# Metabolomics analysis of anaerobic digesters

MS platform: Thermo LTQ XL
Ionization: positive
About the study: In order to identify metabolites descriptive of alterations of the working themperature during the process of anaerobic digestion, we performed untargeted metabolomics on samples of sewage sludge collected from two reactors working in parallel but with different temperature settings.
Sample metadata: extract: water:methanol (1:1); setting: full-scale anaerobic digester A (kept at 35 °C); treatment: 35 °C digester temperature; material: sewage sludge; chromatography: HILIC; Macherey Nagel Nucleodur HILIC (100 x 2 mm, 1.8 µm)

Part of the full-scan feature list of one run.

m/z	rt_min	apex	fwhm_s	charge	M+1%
327.201	3.67	1.4e4	24	-	-
359.069	3.67	1.2e4	19	-	-
81.987	3.68	2.4e4	12	-	-
136.061	3.70	3.3e5	4	-	-
356.041	3.70	1.5e4	55	-	-
328.321	3.70	1.0e4	28	-	-
60.044	3.71	3.1e5	5	-	-
225.054	3.73	5.7e4	123	-	-
311.146	3.73	1.7e4	41	-	-
370.331	3.73	8.8e3	4	-	-
69.044	3.74	2.1e5	7	-	-
207.043	3.76	9.6e3	19	-	-
136.061	3.77	3.5e5	15	1	4
268.097	3.77	1.6e4	8	-	-
60.044	3.79	3.1e5	6	-	-
130.159	3.79	1.7e4	14	-	-
59.060	3.80	2.2e5	15	-	-
164.110	3.80	1.2e5	110	-	-
275.075	3.80	1.0e4	7	-	-
496.420	3.80	9.6e3	45	-	-
60.044	3.87	3.2e5	6	-	-
159.043	3.87	1.1e5	10	-	-
505.178	3.87	1.0e4	41	-	-
259.107	3.88	1.5e4	24	-	-
118.086	3.88	1.3e4	17	-	-
114.091	3.88	8.0e3	7	-	-
60.044	3.91	3.6e5	11	-	-
111.066	3.91	3.7e4	60	-	-
377.145	3.93	4.0e4	51	-	-
286.119	3.93	1.5e4	5	-	-
105.042	3.93	1.3e4	23	-	-
152.959	3.93	1.3e4	9	-	-
82.052	3.93	1.0e4	15	-	-
452.394	3.93	8.2e3	93	-	-
60.044	3.94	3.1e5	3	-	-
268.099	3.94	8.2e3	7	-	-
286.106	3.96	8.9e3	23	-	-
69.044	3.97	2.0e5	8	-	-
99.055	3.97	9.1e3	28	-	-
327.201	3.99	1.4e4	27	-	-
203.139	3.99	9.0e3	20	-	-
365.157	4.01	1.3e4	47	-	-
558.436	4.01	1.1e4	22	-	-
88.075	4.02	3.4e5	18	-	-
344.227	4.02	1.1e5	58	1	14
207.043	4.02	8.7e3	17	-	-
406.202	4.02	8.5e3	11	-	-
136.061	4.04	1.6e5	13	-	-
378.149	4.04	9.9e3	22	-	-
287.116	4.05	5.0e4	39	-	-
164.037	4.05	1.2e4	20	-	-
64.015	4.07	3.3e5	4	-	-
60.044	4.08	3.1e5	3	-	-
69.044	4.10	2.3e5	5	-	-
179.972	4.10	1.6e4	7	-	-
269.088	4.11	2.6e5	68	-	-
242.080	4.16	3.6e4	126	-	-
400.263	4.16	8.2e3	31	-	-
88.075	4.18	3.6e5	4	-	-
141.065	4.18	9.1e3	11	-	-
272.196	4.19	2.1e4	36	-	-
399.260	4.21	2.5e4	40	-	-
302.305	4.22	2.2e4	161	-	-
286.107	4.22	9.9e3	21	-	-
162.946	4.24	1.6e4	53	-	-
81.044	4.24	9.3e3	64	-	-
263.009	4.25	1.3e4	51	-	-
99.055	4.25	8.7e3	14	-	-
74.096	4.27	5.3e4	61	-	-
270.091	4.27	2.3e4	63	-	-
118.086	4.27	1.5e4	14	-	-
60.044	4.28	3.4e5	16	-	-
69.044	4.28	1.9e5	11	-	-
59.060	4.33	2.1e5	5	-	-
105.042	4.33	9.6e3	7	-	-
244.190	4.35	7.7e4	20	1	12
142.016	4.35	6.7e4	158	-	-
226.180	4.35	2.2e4	8	-	-
286.118	4.35	1.6e4	7	-	-
182.948	4.35	1.4e4	7	-	-
59.060	4.38	2.1e5	3	-	-
159.043	4.38	1.2e5	73	-	-
88.075	4.39	3.5e5	15	-	-
307.043	4.39	3.2e4	66	-	-
242.113	4.39	2.3e4	57	-	-
143.081	4.39	1.5e4	78	-	-
139.050	4.39	1.2e4	25	-	-
69.044	4.41	1.9e5	4	-	-
126.066	4.41	2.9e4	37	-	-
300.052	4.41	1.5e4	57	-	-
230.175	4.44	1.4e4	5	-	-
391.284	4.44	9.4e3	77	-	-
88.075	4.45	3.2e5	5	1	3
283.026	4.45	1.0e4	8	-	-
144.982	4.47	1.1e5	71	-	-
69.044	4.49	1.8e5	4	-	-
286.120	4.50	9.7e3	13	-	-
287.116	4.53	5.8e4	12	-	-
213.054	4.53	1.2e4	67	-	-
168.933	4.53	8.9e3	10	-	-
152.959	4.56	1.5e4	6	-	-
137.049	4.56	1.2e4	7	-	-
144.982	4.58	1.4e5	10	-	-
268.097	4.58	1.4e4	22	-	-
88.075	4.59	3.5e5	9	1	2
287.116	4.61	5.6e4	9	-	-
179.972	4.61	1.6e4	7	-	-
112.050	4.61	8.7e3	16	-	-
178.072	4.61	7.9e3	22	-	-
69.044	4.64	1.9e5	5	-	-
64.015	4.66	3.1e5	4	-	-
60.044	4.69	3.5e5	13	1	1
60.044	4.72	3.4e5	7	1	2
88.075	4.72	3.2e5	8	-	-
59.060	4.72	2.3e5	7	1	2
288.117	4.72	8.3e3	43	-	-
286.108	4.73	8.3e3	10	-	-
164.056	4.75	8.4e3	29	-	-
105.042	4.76	9.8e3	15	-	-
118.086	4.76	9.4e3	11	-	-
372.036	4.80	9.6e3	51	-	-
468.388	4.80	9.0e3	19	-	-
88.075	4.81	3.2e5	5	1	1
144.982	4.83	1.8e5	11	-	-
165.109	4.84	1.0e4	8	-	-
199.180	4.84	1.0e4	16	-	-
60.044	4.86	3.8e5	16	-	-
137.047	4.86	8.1e3	12	-	-
199.038	4.87	1.0e4	49	-	-
105.042	4.93	1.3e4	28	-	-
397.294	4.93	9.8e3	14	-	-
88.075	4.95	3.0e5	13	1	2
59.060	4.97	2.6e5	4	-	-
284.098	4.97	9.4e3	10	-	-
198.922	4.98	1.4e4	7	-	-
112.895	5.01	7.9e3	24	-	-
103.955	5.03	8.5e3	19	-	-
286.122	5.03	8.3e3	28	-	-
144.982	5.04	2.4e5	13	-	-
151.096	5.04	1.6e4	46	-	-
378.321	5.04	1.1e4	25	-	-
251.077	5.04	9.5e3	48	-	-
69.044	5.06	2.2e5	8	1	2
164.110	5.07	2.1e5	44	1	5
344.228	5.09	1.1e4	19	-	-
59.060	5.10	2.7e5	9	-	-
388.254	5.10	6.9e4	75	1	17
123.092	5.10	1.2e4	5	-	-
371.298	5.10	9.9e3	70	-	-
129.065	5.10	8.1e3	63	-	-
268.097	5.12	1.4e4	30	-	-
424.362	5.12	8.5e3	29	-	-
144.982	5.14	2.6e5	4	-	-
409.183	5.14	1.4e4	26	-	-
286.106	5.14	9.6e3	15	-	-
60.044	5.17	3.2e5	5	-	-
113.070	5.17	1.1e4	19	-	-
286.122	5.18	8.9e3	9	-	-
274.267	5.20	1.3e4	19	-	-
111.066	5.20	1.1e4	6	-	-
455.349	5.20	9.3e3	15	-	-
228.196	5.20	8.9e3	28	-	-
415.324	5.23	1.1e4	35	-	-
59.060	5.24	2.7e5	7	-	-
161.091	5.26	1.8e4	27	-	-
286.106	5.26	1.1e4	28	-	-
253.093	5.26	8.7e3	10	-	-
88.075	5.27	2.9e5	13	-	-
370.295	5.27	4.4e4	130	-	-
276.280	5.27	1.8e4	16	-	-
175.107	5.27	1.2e4	24	-	-
111.066	5.29	1.3e4	27	-	-
286.106	5.29	9.9e3	18	-	-
274.259	5.29	8.9e3	18	-	-
263.010	5.29	8.4e3	7	-	-
69.044	5.30	2.1e5	14	1	2
269.080	5.32	4.7e4	58	-	-
129.065	5.32	9.5e3	26	-	-
274.287	5.32	8.2e3	16	-	-
144.982	5.33	3.5e5	12	-	-
103.955	5.33	1.5e4	21	-	-
177.032	5.38	4.6e4	65	-	-
414.321	5.38	4.1e4	222	-	-
60.044	5.40	3.6e5	24	-	-
268.098	5.40	1.6e4	14	-	-
269.100	5.40	8.3e3	8	-	-
251.069	5.43	1.5e4	34	-	-
89.079	5.43	8.4e3	31	-	-
165.113	5.44	1.8e4	30	-	-
274.279	5.46	2.3e4	37	-	-
274.267	5.46	2.1e4	16	-	-
441.343	5.46	1.3e4	15	-	-
184.928	5.46	8.2e3	61	-	-
136.061	5.47	9.7e3	20	-	-
269.102	5.47	8.4e3	16	-	-
145.096	5.49	1.9e4	49	-	-
274.281	5.49	1.8e4	24	-	-
143.081	5.49	1.1e4	40	-	-
333.263	5.49	9.7e3	28	-	-
515.243	5.50	3.7e4	11	1	48
